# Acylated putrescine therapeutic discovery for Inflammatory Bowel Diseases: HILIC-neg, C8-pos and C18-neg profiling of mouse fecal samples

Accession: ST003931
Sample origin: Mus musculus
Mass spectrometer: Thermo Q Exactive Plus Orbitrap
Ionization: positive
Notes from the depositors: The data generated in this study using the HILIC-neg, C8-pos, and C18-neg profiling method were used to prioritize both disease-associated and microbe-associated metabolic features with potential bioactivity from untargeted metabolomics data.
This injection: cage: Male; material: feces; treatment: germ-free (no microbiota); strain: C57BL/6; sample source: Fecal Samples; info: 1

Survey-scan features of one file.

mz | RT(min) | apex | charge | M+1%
306.204 | 4.07 | 3.8e5 | - | -
315.195 | 4.07 | 3.4e5 | - | -
406.293 | 4.07 | 3.1e5 | - | -
384.311 | 4.07 | 2.7e5 | 1 | 30
281.172 | 4.07 | 2.0e5 | - | -
411.283 | 4.07 | 1.9e5 | - | -
288.253 | 4.07 | 1.9e5 | - | -
426.321 | 4.08 | 5.4e5 | 1 | 29
507.378 | 4.08 | 3.4e5 | - | -
450.358 | 4.08 | 4.0e5 | 1 | 24
332.279 | 4.08 | 3.6e5 | 1 | 21
251.200 | 4.08 | 2.7e5 | 1 | 19
275.201 | 4.08 | 1.8e5 | - | -
376.306 | 4.09 | 6.3e5 | 1 | 26
420.332 | 4.09 | 6.1e5 | 1 | 25
464.358 | 4.09 | 3.6e5 | 1 | 27
521.348 | 4.09 | 2.4e5 | 2 | 46
548.325 | 4.09 | 2.1e5 | 1 | 33
508.383 | 4.09 | 1.9e5 | 1 | 26
353.324 | 4.09 | 1.9e5 | - | -
424.342 | 4.09 | 2.1e5 | 1 | 27
296.258 | 4.09 | 1.8e5 | - | -
353.268 | 4.10 | 1.0e6 | 1 | 25
373.767 | 4.10 | 7.1e5 | 2 | 43
382.280 | 4.10 | 6.9e5 | 2 | 48
293.210 | 4.10 | 5.7e5 | 1 | 20
660.340 | 4.10 | 5.2e5 | 1 | 35
343.131 | 4.10 | 3.5e5 | 1 | 21
395.780 | 4.10 | 2.4e5 | - | -
404.337 | 4.10 | 2.0e5 | - | -
448.319 | 4.11 | 7.2e5 | 2 | 56
321.149 | 4.11 | 4.8e5 | 1 | 19
369.262 | 4.11 | 3.3e5 | 1 | 21
350.305 | 4.11 | 2.9e5 | 1 | 29
244.227 | 4.11 | 2.4e5 | - | -
484.326 | 4.11 | 1.8e5 | - | -
492.345 | 4.11 | 7.0e5 | 2 | 48
536.372 | 4.11 | 2.8e5 | 2 | 70
426.306 | 4.12 | 7.1e5 | 2 | 49
470.333 | 4.12 | 6.7e5 | 2 | 52
